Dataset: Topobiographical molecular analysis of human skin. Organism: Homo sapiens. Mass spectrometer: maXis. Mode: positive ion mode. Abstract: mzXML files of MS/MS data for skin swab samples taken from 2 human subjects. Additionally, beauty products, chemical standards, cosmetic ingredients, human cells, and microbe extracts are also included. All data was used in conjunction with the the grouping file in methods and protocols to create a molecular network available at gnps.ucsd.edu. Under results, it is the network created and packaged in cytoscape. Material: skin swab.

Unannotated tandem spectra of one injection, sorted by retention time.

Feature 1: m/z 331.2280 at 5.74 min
|mass/charge|I (%)|
|-----|-----|
|105.033|29|
|126.095|4|
|149.060|100|
|150.063|19|
|240.275|5|
|257.094|4|
|283.008|4|
|290.153|4|
|296.220|4|
|319.155|4|

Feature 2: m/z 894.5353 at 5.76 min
|mass/charge|I (%)|
|-----|-----|
|93.069|29|
|145.097|28|
|167.085|49|
|169.119|31|
|183.115|36|
|207.112|30|
|221.135|55|
|223.143|44|
|278.193|28|
|337.208|38|
|457.257|44|
|817.390|100|
|818.393|44|
|849.864|41|

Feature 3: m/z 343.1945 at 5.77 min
|mass/charge|I (%)|
|-----|-----|
|101.961|6|
|105.033|36|
|106.038|7|
|119.047|6|
|163.029|6|
|163.074|100|
|163.111|7|
|164.080|30|
|188.047|8|
|261.095|7|
|308.266|6|
|322.170|7|
|324.197|6|
|341.282|8|

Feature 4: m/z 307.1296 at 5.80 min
|mass/charge|I (%)|
|-----|-----|
|105.030|9|
|109.102|15|
|122.113|9|
|153.090|15|
|163.074|32|
|165.093|33|
|171.101|11|
|179.106|9|
|217.123|9|
|245.189|16|
|263.198|19|
|291.196|100|
|292.202|18|
|305.133|15|

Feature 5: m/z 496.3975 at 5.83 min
|mass/charge|I (%)|
|-----|-----|
|99.045|25|
|104.108|100|
|107.083|24|
|125.000|84|
|184.076|58|
|246.194|26|
|247.150|24|
|261.113|87|
|337.091|31|
|347.236|24|
|348.111|25|
|463.300|26|
|476.267|26|
|478.327|86|

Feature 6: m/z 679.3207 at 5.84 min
|mass/charge|I (%)|
|-----|-----|
|95.049|8|
|135.117|5|
|173.056|5|
|188.052|5|
|197.093|5|
|336.185|6|
|337.106|48|
|338.111|12|
|365.135|100|
|366.139|24|
|398.703|5|
|456.736|5|
|468.307|6|
|499.224|5|

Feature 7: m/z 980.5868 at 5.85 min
|mass/charge|I (%)|
|-----|-----|
|91.055|48|
|117.071|49|
|131.086|51|
|141.068|78|
|143.086|59|
|171.120|99|
|173.134|57|
|194.110|62|
|220.123|62|
|247.148|49|
|261.166|56|
|303.210|100|
|363.230|58|
|903.422|70|

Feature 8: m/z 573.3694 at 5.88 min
|mass/charge|I (%)|
|-----|-----|
|98.987|13|
|177.110|8|
|261.110|35|
|313.274|100|
|314.275|11|
|317.064|22|
|337.105|64|
|337.197|8|
|338.112|13|
|365.132|23|
|393.240|8|
|537.281|16|
|555.285|20|
|573.370|9|

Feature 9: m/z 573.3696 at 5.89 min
|mass/charge|I (%)|
|-----|-----|
|149.134|10|
|155.007|13|
|233.078|20|
|261.111|42|
|313.274|79|
|314.274|32|
|337.105|100|
|337.209|10|
|338.107|12|
|365.135|62|
|366.143|14|
|537.282|22|
|555.284|13|
|556.348|10|

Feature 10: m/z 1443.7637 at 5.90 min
|mass/charge|I (%)|
|-----|-----|
|117.067|27|
|245.138|26|
|702.360|28|
|1143.522|30|
|1204.520|27|
|1263.543|32|
|1264.552|31|
|1323.555|52|
|1324.560|38|
|1325.564|27|
|1383.582|100|
|1384.585|61|
|1385.610|35|
|1439.648|27|

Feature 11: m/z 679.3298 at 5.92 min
|mass/charge|I (%)|
|-----|-----|
|317.181|9|
|335.157|6|
|335.181|4|
|336.195|4|
|337.105|100|
|338.110|22|
|365.135|70|
|366.140|16|

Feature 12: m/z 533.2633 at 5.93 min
|mass/charge|I (%)|
|-----|-----|
|105.033|23|
|163.076|12|
|179.000|4|
|341.064|5|
|362.127|100|
|363.130|12|
|364.120|4|
|399.111|4|
|503.137|25|
|504.141|8|

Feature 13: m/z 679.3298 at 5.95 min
|mass/charge|I (%)|
|-----|-----|
|337.104|100|
|338.106|17|
|365.135|72|
|366.137|18|
|367.142|4|

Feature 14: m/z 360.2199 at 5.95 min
|mass/charge|I (%)|
|-----|-----|
|105.034|30|
|163.075|100|
|164.078|17|

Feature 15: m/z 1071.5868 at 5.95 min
|mass/charge|I (%)|
|-----|-----|
|105.069|92|
|129.074|66|
|131.089|69|
|147.117|65|
|181.101|63|
|197.134|73|
|389.248|73|
|449.265|69|
|651.301|97|
|711.342|94|
|771.367|94|
|831.380|79|
|832.376|100|
|1068.516|81|

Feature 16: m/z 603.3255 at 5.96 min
|mass/charge|I (%)|
|-----|-----|
|105.072|8|
|202.107|8|
|261.110|53|
|262.113|7|
|263.115|8|
|286.181|8|
|294.170|8|
|328.237|8|
|343.173|7|
|355.300|7|
|365.136|100|
|366.143|24|
|377.229|8|
|432.733|8|

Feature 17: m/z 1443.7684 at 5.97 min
|mass/charge|I (%)|
|-----|-----|
|157.108|33|
|307.149|40|
|365.153|33|
|761.387|33|
|1203.498|64|
|1264.535|63|
|1323.577|77|
|1325.574|49|
|1383.590|100|
|1384.573|91|
|1385.542|36|
|1438.635|36|
|1439.626|37|
|1440.625|47|

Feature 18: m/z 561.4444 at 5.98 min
|mass/charge|I (%)|
|-----|-----|
|117.073|25|
|133.085|52|
|144.077|29|
|155.100|38|
|233.192|38|
|234.188|36|
|274.111|26|
|277.221|32|
|345.726|25|
|483.335|25|
|495.257|30|
|552.869|74|
|553.373|100|
|553.864|38|

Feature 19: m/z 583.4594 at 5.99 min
|mass/charge|I (%)|
|-----|-----|
|133.084|77|
|186.985|45|
|228.144|46|
|233.194|71|
|277.212|66|
|319.224|48|
|337.097|45|
|370.247|46|
|534.323|46|
|541.304|45|
|574.879|96|
|577.355|64|
|577.840|61|
|581.333|100|

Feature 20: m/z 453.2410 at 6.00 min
|mass/charge|I (%)|
|-----|-----|
|133.087|100|
|144.074|48|
|147.081|58|
|150.060|50|
|165.090|76|
|177.120|70|
|199.119|50|
|209.116|78|
|227.127|60|
|233.190|52|
|258.998|78|
|272.028|54|
|304.188|52|
|304.700|58|

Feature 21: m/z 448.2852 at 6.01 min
|mass/charge|I (%)|
|-----|-----|
|105.034|38|
|106.038|5|
|149.060|35|
|150.066|7|
|163.076|100|
|163.187|6|
|164.078|15|
|177.112|7|
|221.135|5|
|234.083|5|
|263.239|5|
|271.153|6|
|349.285|5|
|414.256|5|

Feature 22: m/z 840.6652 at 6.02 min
|mass/charge|I (%)|
|-----|-----|
|149.096|82|
|184.074|42|
|213.883|42|
|215.089|62|
|225.055|42|
|233.191|83|
|234.189|75|
|257.088|45|
|265.164|52|
|347.133|43|
|365.138|95|
|422.847|45|
|823.539|100|
|825.549|93|

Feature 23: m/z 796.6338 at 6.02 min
|mass/charge|I (%)|
|-----|-----|
|118.078|32|
|119.087|53|
|121.066|44|
|133.082|53|
|147.082|46|
|177.113|43|
|191.110|41|
|219.120|46|
|233.193|76|
|567.307|40|
|567.819|33|
|779.518|100|
|780.523|41|
|781.514|54|

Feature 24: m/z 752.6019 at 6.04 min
|mass/charge|I (%)|
|-----|-----|
|121.066|71|
|147.116|39|
|149.130|59|
|163.073|61|
|206.073|36|
|239.142|41|
|243.122|49|
|355.222|36|
|362.129|43|
|381.224|39|
|484.240|39|
|514.247|54|
|735.492|100|
|736.501|53|

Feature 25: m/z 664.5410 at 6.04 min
|mass/charge|I (%)|
|-----|-----|
|109.105|14|
|121.062|25|
|133.087|19|
|211.136|17|
|265.171|16|
|365.135|100|
|366.137|52|
|367.148|23|
|444.195|16|
|488.129|16|
|513.166|16|
|535.303|16|
|647.439|52|
|648.451|34|

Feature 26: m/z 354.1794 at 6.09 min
|mass/charge|I (%)|
|-----|-----|
|105.034|100|
|106.036|28|
|127.109|29|
|145.066|30|
|163.074|69|
|164.080|27|
|201.074|31|
|203.143|29|
|221.062|28|
|263.096|49|
|293.120|64|
|294.126|54|
|337.250|30|
|352.178|30|

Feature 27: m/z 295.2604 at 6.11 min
|mass/charge|I (%)|
|-----|-----|
|95.088|10|
|109.102|11|
|121.100|12|
|133.102|8|
|147.115|16|
|151.112|34|
|161.133|12|
|163.147|11|
|179.143|15|
|231.211|13|
|249.220|12|
|259.203|8|
|277.217|100|
|278.220|21|

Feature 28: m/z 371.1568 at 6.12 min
|mass/charge|I (%)|
|-----|-----|
|105.033|100|
|134.990|4|
|149.953|4|
|163.075|75|
|164.078|9|
|177.029|4|
|211.014|5|
|219.002|5|
|247.253|4|
|293.031|4|
|295.050|13|
|309.097|6|
|352.307|6|
|369.116|8|

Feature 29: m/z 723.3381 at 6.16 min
|mass/charge|I (%)|
|-----|-----|
|119.080|7|
|157.017|7|
|201.139|8|
|225.046|6|
|321.172|6|
|381.108|100|
|382.116|20|
|383.110|15|
|435.264|7|
|495.240|6|
|571.829|6|
|577.233|6|
|599.217|6|
|607.339|6|

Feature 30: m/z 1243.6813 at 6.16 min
|mass/charge|I (%)|
|-----|-----|
|155.088|39|
|501.296|46|
|561.319|45|
|763.360|40|
|823.378|58|
|883.416|65|
|943.417|48|
|1003.446|49|
|1123.483|68|
|1124.495|100|
|1125.473|45|
|1183.507|59|
|1184.517|51|
|1239.566|49|

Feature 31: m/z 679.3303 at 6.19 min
|mass/charge|I (%)|
|-----|-----|
|319.195|4|
|337.104|42|
|338.106|12|
|365.136|100|
|366.140|23|
|367.139|6|
|602.332|4|

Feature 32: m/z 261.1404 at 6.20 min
|mass/charge|I (%)|
|-----|-----|
|105.035|62|
|107.085|59|
|109.026|59|
|121.104|65|
|124.118|65|
|125.100|88|
|139.117|62|
|149.131|94|
|162.134|59|
|165.163|59|
|189.155|65|
|219.209|65|
|224.134|62|
|245.227|100|

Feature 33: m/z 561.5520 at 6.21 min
|mass/charge|I (%)|
|-----|-----|
|98.853|50|
|105.072|52|
|119.088|54|
|121.098|67|
|134.102|52|
|135.116|85|
|163.073|52|
|334.154|52|
|419.386|54|
|532.753|52|
|541.354|58|
|543.480|100|
|544.468|67|
|559.326|58|

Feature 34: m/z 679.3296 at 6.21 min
|mass/charge|I (%)|
|-----|-----|
|319.196|8|
|337.106|43|
|338.107|12|
|365.135|100|
|366.140|19|

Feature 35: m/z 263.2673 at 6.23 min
|mass/charge|I (%)|
|-----|-----|
|95.085|8|
|109.102|10|
|119.084|7|
|147.118|7|
|149.130|13|
|150.097|6|
|151.147|12|
|175.147|16|
|228.168|6|
|245.150|7|
|245.229|27|
|260.857|7|
|261.109|100|
|261.158|7|

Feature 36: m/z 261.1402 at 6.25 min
|mass/charge|I (%)|
|-----|-----|
|102.099|50|
|113.027|53|
|136.085|66|
|147.123|68|
|175.153|61|
|189.166|74|
|191.140|68|
|206.124|61|
|239.138|39|
|245.224|100|
|259.120|50|

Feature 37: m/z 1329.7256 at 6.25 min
|mass/charge|I (%)|
|-----|-----|
|195.114|19|
|223.150|26|
|467.301|33|
|1029.448|31|
|1089.486|23|
|1149.521|30|
|1150.510|23|
|1151.506|27|
|1209.526|100|
|1269.549|39|
|1270.547|46|
|1271.580|27|
|1326.634|20|
|1327.620|21|

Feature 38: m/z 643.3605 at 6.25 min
|mass/charge|I (%)|
|-----|-----|
|235.088|5|
|259.158|8|
|315.129|8|
|332.157|6|
|337.106|6|
|365.136|100|
|366.138|34|
|367.136|8|
|395.217|6|
|399.342|6|
|439.334|6|
|625.443|8|
|640.393|9|
|641.396|11|

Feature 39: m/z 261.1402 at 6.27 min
|mass/charge|I (%)|
|-----|-----|
|105.073|90|
|111.081|87|
|121.102|100|
|130.078|80|
|147.121|80|
|175.024|73|
|179.149|80|
|189.166|87|
|200.058|87|
|204.981|80|
|223.144|83|
|233.072|83|
|245.221|80|
|257.156|83|

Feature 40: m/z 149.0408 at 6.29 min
|mass/charge|I (%)|
|-----|-----|
|74.944|13|
|105.034|100|
|121.027|42|
|122.033|12|
|130.008|22|
|132.003|11|

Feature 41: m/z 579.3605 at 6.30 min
|mass/charge|I (%)|
|-----|-----|
|175.100|9|
|193.089|10|
|197.015|9|
|217.792|9|
|301.141|100|
|302.139|18|
|338.102|15|
|401.168|10|
|415.175|10|
|485.342|10|
|542.348|10|
|576.414|10|
|577.330|14|
|577.395|11|

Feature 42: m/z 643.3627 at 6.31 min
|mass/charge|I (%)|
|-----|-----|
|99.079|6|
|167.106|7|
|185.141|7|
|295.171|7|
|319.240|6|
|331.339|7|
|341.194|7|
|341.246|6|
|365.134|100|
|366.138|19|
|367.136|18|
|402.324|7|
|525.217|6|
|549.813|7|

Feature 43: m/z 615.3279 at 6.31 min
|mass/charge|I (%)|
|-----|-----|
|163.072|6|
|235.152|6|
|245.039|7|
|248.079|6|
|301.217|7|
|337.104|100|
|338.107|16|
|339.114|13|
|357.858|6|
|358.087|7|
|425.301|12|
|596.408|8|
|613.263|7|
|613.403|8|

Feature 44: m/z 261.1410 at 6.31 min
|mass/charge|I (%)|
|-----|-----|
|113.063|100|
|133.105|76|
|139.070|88|
|142.081|80|
|227.160|76|
|255.160|92|
|259.200|60|

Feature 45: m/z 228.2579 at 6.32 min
|mass/charge|I (%)|
|-----|-----|
|93.076|30|
|105.036|27|
|109.105|34|
|128.956|30|
|135.055|40|
|139.984|34|
|149.061|100|
|150.982|29|
|151.112|49|
|158.156|29|
|185.103|30|
|186.102|42|
|209.072|38|
|209.155|31|

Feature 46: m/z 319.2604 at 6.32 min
|mass/charge|I (%)|
|-----|-----|
|127.120|42|
|150.060|46|
|151.060|38|
|153.128|42|
|163.148|46|
|195.000|40|
|225.186|46|
|275.892|48|
|289.213|40|
|317.169|42|
|317.210|100|
|317.254|38|

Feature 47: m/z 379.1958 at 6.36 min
|mass/charge|I (%)|
|-----|-----|
|97.023|50|
|98.107|50|
|115.074|50|
|123.081|52|
|165.086|57|
|181.081|52|
|189.090|61|
|193.086|52|
|225.082|55|
|283.158|57|
|337.103|75|
|347.192|55|
|377.235|100|
|377.282|57|

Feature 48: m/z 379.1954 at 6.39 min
|mass/charge|I (%)|
|-----|-----|
|105.033|76|
|141.981|65|
|195.118|59|
|201.150|72|
|237.144|83|
|240.136|69|
|253.115|69|
|257.111|72|
|311.184|72|
|319.222|79|
|323.081|65|
|337.097|100|
|363.264|72|
|373.222|65|

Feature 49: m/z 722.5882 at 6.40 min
|mass/charge|I (%)|
|-----|-----|
|121.070|14|
|133.087|24|
|177.119|16|
|247.207|25|
|248.207|14|
|261.185|16|
|323.181|15|
|365.134|49|
|379.151|100|
|380.152|17|
|538.311|14|
|616.399|17|
|705.481|49|
|706.468|15|

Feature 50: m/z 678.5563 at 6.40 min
|mass/charge|I (%)|
|-----|-----|
|105.033|7|
|177.113|5|
|218.141|4|
|335.189|6|
|337.103|45|
|338.102|5|
|365.135|100|
|366.141|23|
|379.148|11|
|473.359|6|
|597.328|5|
|601.316|4|
|661.456|15|
|662.455|7|

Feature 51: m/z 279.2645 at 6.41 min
|mass/charge|I (%)|
|-----|-----|
|107.085|16|
|121.102|17|
|137.133|15|
|149.024|25|
|149.136|15|
|151.148|26|
|153.127|100|
|154.132|27|
|165.124|15|
|233.227|19|
|243.212|21|
|251.234|20|
|261.221|43|
|262.222|16|

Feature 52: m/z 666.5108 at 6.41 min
|mass/charge|I (%)|
|-----|-----|
|125.000|29|
|167.072|6|
|184.073|100|
|185.081|8|
|231.015|6|
|275.205|7|
|366.130|7|
|371.157|9|
|659.937|7|
|663.421|6|
|663.457|11|
|663.929|13|
|664.452|9|
|664.489|6|

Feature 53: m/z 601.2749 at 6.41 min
|mass/charge|I (%)|
|-----|-----|
|99.005|22|
|105.033|22|
|137.059|24|
|205.035|23|
|233.080|42|
|243.171|24|
|261.112|49|
|289.142|25|
|365.134|100|
|366.143|58|
|501.553|25|
|583.441|23|
|584.412|24|
|595.418|23|

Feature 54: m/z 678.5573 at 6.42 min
|mass/charge|I (%)|
|-----|-----|
|133.083|5|
|175.092|5|
|177.116|5|
|193.114|5|
|291.226|5|
|337.104|67|
|338.108|10|
|365.135|100|
|366.137|24|
|379.149|7|
|380.156|11|
|590.866|6|
|661.454|17|
|662.459|13|

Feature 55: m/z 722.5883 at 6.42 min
|mass/charge|I (%)|
|-----|-----|
|107.087|24|
|125.001|27|
|133.089|15|
|184.073|34|
|189.051|18|
|221.132|24|
|256.037|16|
|365.136|71|
|379.152|100|
|380.157|54|
|381.108|16|
|705.482|34|
|707.497|17|
|719.437|24|

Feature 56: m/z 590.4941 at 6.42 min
|mass/charge|I (%)|
|-----|-----|
|135.079|36|
|147.083|29|
|175.093|32|
|177.112|26|
|291.232|25|
|335.254|28|
|359.215|17|
|379.153|24|
|447.268|23|
|484.302|18|
|531.345|18|
|573.399|100|
|574.408|73|
|576.403|17|

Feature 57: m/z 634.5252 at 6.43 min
|mass/charge|I (%)|
|-----|-----|
|133.087|8|
|163.111|8|
|177.110|8|
|265.169|14|
|291.235|15|
|292.236|7|
|309.186|8|
|337.105|43|
|473.355|7|
|491.286|7|
|617.426|100|
|618.432|22|
|619.427|9|
|631.367|7|

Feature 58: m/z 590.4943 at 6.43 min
|mass/charge|I (%)|
|-----|-----|
|131.069|15|
|133.087|13|
|135.079|12|
|221.135|17|
|247.201|13|
|253.146|11|
|291.229|25|
|292.232|14|
|337.113|11|
|379.154|14|
|447.260|19|
|573.397|100|
|574.404|23|
|575.399|20|

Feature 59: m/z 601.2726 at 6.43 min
|mass/charge|I (%)|
|-----|-----|
|124.078|13|
|133.089|21|
|144.083|12|
|230.151|12|
|257.254|17|
|261.108|41|
|337.104|25|
|365.135|100|
|366.142|56|
|422.373|17|
|494.303|20|
|503.331|13|
|593.918|17|
|594.913|23|

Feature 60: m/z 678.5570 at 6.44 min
|mass/charge|I (%)|
|-----|-----|
|133.088|5|
|135.084|4|
|164.077|5|
|291.230|5|
|335.258|5|
|337.105|51|
|338.105|14|
|339.105|5|
|365.135|100|
|366.140|23|
|380.156|5|
|661.453|7|

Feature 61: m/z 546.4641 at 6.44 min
|mass/charge|I (%)|
|-----|-----|
|107.050|19|
|107.085|17|
|133.087|43|
|177.112|22|
|233.078|16|
|247.203|14|
|248.220|15|
|293.205|15|
|317.246|19|
|337.103|29|
|403.235|51|
|529.372|100|
|530.380|42|
|531.391|13|

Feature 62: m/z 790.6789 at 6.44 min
|mass/charge|I (%)|
|-----|-----|
|123.103|19|
|125.092|19|
|141.115|18|
|241.148|21|
|321.172|32|
|351.134|17|
|451.782|17|
|543.768|17|
|644.771|20|
|689.951|19|
|771.552|17|
|773.558|33|
|774.554|22|
|788.571|100|

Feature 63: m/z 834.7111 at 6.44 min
|mass/charge|I (%)|
|-----|-----|
|98.985|34|
|127.142|35|
|133.066|39|
|155.085|38|
|185.132|61|
|286.070|35|
|286.211|34|
|337.104|49|
|340.232|38|
|586.302|35|
|635.831|35|
|817.591|100|
|832.593|94|
|832.665|37|

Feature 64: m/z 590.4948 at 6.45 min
|mass/charge|I (%)|
|-----|-----|
|121.064|8|
|133.086|24|
|161.103|8|
|177.114|25|
|221.138|30|
|247.210|10|
|265.162|9|
|291.233|31|
|447.259|15|
|448.266|16|
|553.394|9|
|573.400|100|
|574.407|57|
|575.401|11|

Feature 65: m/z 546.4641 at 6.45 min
|mass/charge|I (%)|
|-----|-----|
|133.087|17|
|177.112|15|
|209.119|7|
|210.123|8|
|211.130|6|
|247.206|9|
|279.159|7|
|291.230|15|
|335.262|8|
|337.105|8|
|403.232|19|
|529.371|100|
|530.376|32|
|531.376|10|

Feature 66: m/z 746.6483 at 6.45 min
|mass/charge|I (%)|
|-----|-----|
|133.087|18|
|221.137|19|
|227.127|21|
|315.289|20|
|331.187|25|
|383.151|18|
|423.296|24|
|547.326|19|
|548.261|19|
|567.289|18|
|575.353|18|
|669.295|18|
|729.531|100|
|744.543|77|

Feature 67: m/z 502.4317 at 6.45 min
|mass/charge|I (%)|
|-----|-----|
|91.052|9|
|121.062|15|
|129.150|9|
|133.084|30|
|165.094|14|
|177.113|27|
|199.124|10|
|210.123|12|
|239.043|9|
|291.231|31|
|359.205|58|
|407.333|10|
|485.348|100|
|486.350|42|

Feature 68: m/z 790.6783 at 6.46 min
|mass/charge|I (%)|
|-----|-----|
|126.091|23|
|133.090|29|
|207.116|25|
|221.135|25|
|233.141|24|
|257.072|23|
|349.173|25|
|397.243|39|
|619.334|24|
|667.763|25|
|771.549|24|
|773.562|53|
|787.495|28|
|788.575|100|

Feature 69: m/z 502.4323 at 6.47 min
|mass/charge|I (%)|
|-----|-----|
|105.073|7|
|121.067|10|
|133.086|20|
|143.113|8|
|165.090|11|
|265.163|8|
|271.151|10|
|291.234|13|
|305.174|10|
|335.255|9|
|359.209|59|
|360.207|10|
|485.346|100|
|486.349|50|

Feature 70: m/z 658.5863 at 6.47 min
|mass/charge|I (%)|
|-----|-----|
|177.115|14|
|191.115|18|
|297.245|17|
|315.284|18|
|365.137|100|
|366.137|24|
|386.029|14|
|453.336|18|
|460.278|14|
|639.465|20|
|640.472|21|
|641.483|65|
|642.484|27|
|656.498|77|

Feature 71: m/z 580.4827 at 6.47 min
|mass/charge|I (%)|
|-----|-----|
|102.067|21|
|105.033|47|
|133.084|16|
|149.059|38|
|163.075|100|
|177.109|19|
|193.085|19|
|221.122|18|
|341.102|38|
|342.105|25|
|399.140|18|
|571.905|31|
|578.361|32|
|578.860|19|

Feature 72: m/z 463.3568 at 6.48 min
|mass/charge|I (%)|
|-----|-----|
|133.086|100|
|177.111|69|
|221.140|29|
|233.178|29|
|243.159|27|
|283.178|40|
|333.174|28|
|362.226|29|
|377.187|38|
|419.175|29|
|424.181|40|
|429.298|27|
|433.246|33|
|461.295|55|

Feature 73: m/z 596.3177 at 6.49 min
|mass/charge|I (%)|
|-----|-----|
|105.034|33|
|149.060|57|
|150.062|9|
|163.075|100|
|164.078|12|
|177.112|4|
|193.085|27|
|194.086|7|
|221.116|18|
|341.102|34|
|342.102|5|
|369.139|8|
|399.140|15|

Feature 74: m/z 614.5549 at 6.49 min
|mass/charge|I (%)|
|-----|-----|
|133.087|31|
|177.111|30|
|227.235|16|
|271.269|16|
|319.223|43|
|371.231|16|
|415.252|44|
|416.271|21|
|582.364|20|
|595.450|25|
|597.455|100|
|598.458|27|
|599.458|16|
|612.467|63|

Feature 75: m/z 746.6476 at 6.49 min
|mass/charge|I (%)|
|-----|-----|
|125.098|11|
|189.054|6|
|313.270|9|
|401.168|10|
|469.147|9|
|483.368|100|
|484.370|58|
|485.378|8|
|486.375|6|
|725.386|6|
|727.534|8|
|729.527|17|
|730.549|13|
|744.545|12|

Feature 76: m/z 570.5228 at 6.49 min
|mass/charge|I (%)|
|-----|-----|
|133.086|13|
|177.116|20|
|265.163|19|
|315.290|15|
|365.138|10|
|371.226|14|
|372.231|12|
|538.332|11|
|551.421|29|
|553.431|100|
|554.432|33|
|555.436|17|
|568.335|10|
|568.442|22|

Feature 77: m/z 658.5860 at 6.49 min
|mass/charge|I (%)|
|-----|-----|
|127.066|28|
|133.091|26|
|185.094|27|
|309.183|45|
|310.186|40|
|365.137|79|
|413.265|32|
|459.283|41|
|460.283|50|
|639.464|37|
|640.479|33|
|641.485|87|
|642.486|40|
|656.496|100|

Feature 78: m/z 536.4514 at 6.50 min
|mass/charge|I (%)|
|-----|-----|
|133.087|45|
|177.111|33|
|221.137|41|
|345.238|40|
|521.339|31|
|527.875|71|
|528.378|100|
|528.883|44|
|530.357|91|
|530.849|57|
|532.886|30|
|534.341|64|
|534.398|73|
|534.843|36|

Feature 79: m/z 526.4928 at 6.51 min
|mass/charge|I (%)|
|-----|-----|
|133.087|33|
|177.113|33|
|221.137|10|
|245.142|9|
|313.277|9|
|315.290|9|
|327.202|26|
|328.205|9|
|494.306|10|
|507.382|18|
|508.385|14|
|509.403|100|
|510.410|31|
|524.411|21|

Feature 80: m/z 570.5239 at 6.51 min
|mass/charge|I (%)|
|-----|-----|
|133.086|24|
|177.114|13|
|199.125|15|
|221.139|14|
|265.167|16|
|334.262|15|
|371.225|53|
|472.286|16|
|516.332|14|
|551.415|16|
|552.428|29|
|553.429|100|
|554.431|44|
|568.442|61|

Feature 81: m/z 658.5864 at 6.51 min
|mass/charge|I (%)|
|-----|-----|
|133.086|26|
|177.112|15|
|221.135|15|
|223.152|13|
|269.251|17|
|309.188|18|
|315.289|17|
|353.224|12|
|459.277|22|
|639.472|18|
|640.480|13|
|641.484|100|
|642.485|44|
|656.492|46|

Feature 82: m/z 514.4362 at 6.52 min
|mass/charge|I (%)|
|-----|-----|
|133.086|26|
|177.112|35|
|251.088|16|
|277.158|17|
|298.171|17|
|308.695|16|
|315.284|16|
|417.239|30|
|505.865|100|
|506.370|86|
|506.863|29|
|508.338|73|
|508.848|22|
|512.423|21|

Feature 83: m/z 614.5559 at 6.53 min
|mass/charge|I (%)|
|-----|-----|
|133.091|8|
|177.114|19|
|265.165|24|
|315.288|16|
|339.712|9|
|353.215|16|
|415.252|15|
|416.267|11|
|595.447|22|
|597.457|100|
|598.461|22|
|599.460|11|
|607.427|13|
|612.462|31|

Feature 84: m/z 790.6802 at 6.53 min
|mass/charge|I (%)|
|-----|-----|
|133.083|35|
|171.117|24|
|177.114|37|
|184.071|23|
|239.050|23|
|260.081|23|
|509.716|23|
|521.941|28|
|547.326|25|
|626.152|22|
|773.551|100|
|774.569|26|
|775.559|23|
|788.575|32|

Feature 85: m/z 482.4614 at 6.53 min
|mass/charge|I (%)|
|-----|-----|
|127.149|10|
|133.086|17|
|155.101|10|
|177.112|26|
|221.138|21|
|223.153|8|
|283.176|45|
|284.181|16|
|384.229|10|
|450.790|9|
|463.365|38|
|465.378|100|
|466.382|37|
|480.394|17|

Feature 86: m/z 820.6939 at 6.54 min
|mass/charge|I (%)|
|-----|-----|
|133.084|92|
|177.109|98|
|179.126|37|
|221.145|45|
|257.251|42|
|265.164|47|
|301.268|39|
|315.292|37|
|353.221|49|
|489.905|31|
|803.568|100|
|804.579|67|
|817.595|59|
|818.590|74|

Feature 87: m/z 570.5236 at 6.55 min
|mass/charge|I (%)|
|-----|-----|
|117.091|12|
|133.085|32|
|177.112|23|
|221.133|24|
|265.171|14|
|371.228|28|
|480.799|13|
|509.403|12|
|549.822|14|
|551.415|30|
|552.412|13|
|553.432|100|
|554.437|44|
|568.442|42|

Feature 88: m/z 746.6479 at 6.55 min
|mass/charge|I (%)|
|-----|-----|
|221.140|37|
|271.260|29|
|309.186|33|
|315.290|36|
|338.127|25|
|353.214|27|
|355.218|35|
|483.367|33|
|541.258|26|
|547.326|31|
|729.536|100|
|730.538|46|
|731.540|39|
|744.531|44|

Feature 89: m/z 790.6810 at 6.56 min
|mass/charge|I (%)|
|-----|-----|
|133.084|30|
|177.112|15|
|219.121|13|
|221.136|28|
|337.104|12|
|353.209|14|
|447.364|12|
|491.404|14|
|509.411|11|
|591.357|11|
|773.562|100|
|774.565|47|
|775.562|16|
|788.568|13|

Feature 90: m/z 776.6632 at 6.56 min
|mass/charge|I (%)|
|-----|-----|
|133.085|45|
|177.112|56|
|221.138|35|
|257.247|47|
|265.155|39|
|267.168|23|
|309.186|29|
|315.289|27|
|441.273|22|
|759.543|100|
|760.552|33|
|761.547|22|
|773.561|67|
|774.569|36|

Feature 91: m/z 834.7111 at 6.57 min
|mass/charge|I (%)|
|-----|-----|
|131.074|12|
|133.086|16|
|177.110|17|
|221.140|12|
|265.165|13|
|271.262|16|
|284.055|12|
|359.205|12|
|427.149|15|
|817.589|100|
|818.587|24|
|819.596|17|
|831.507|14|
|832.594|15|
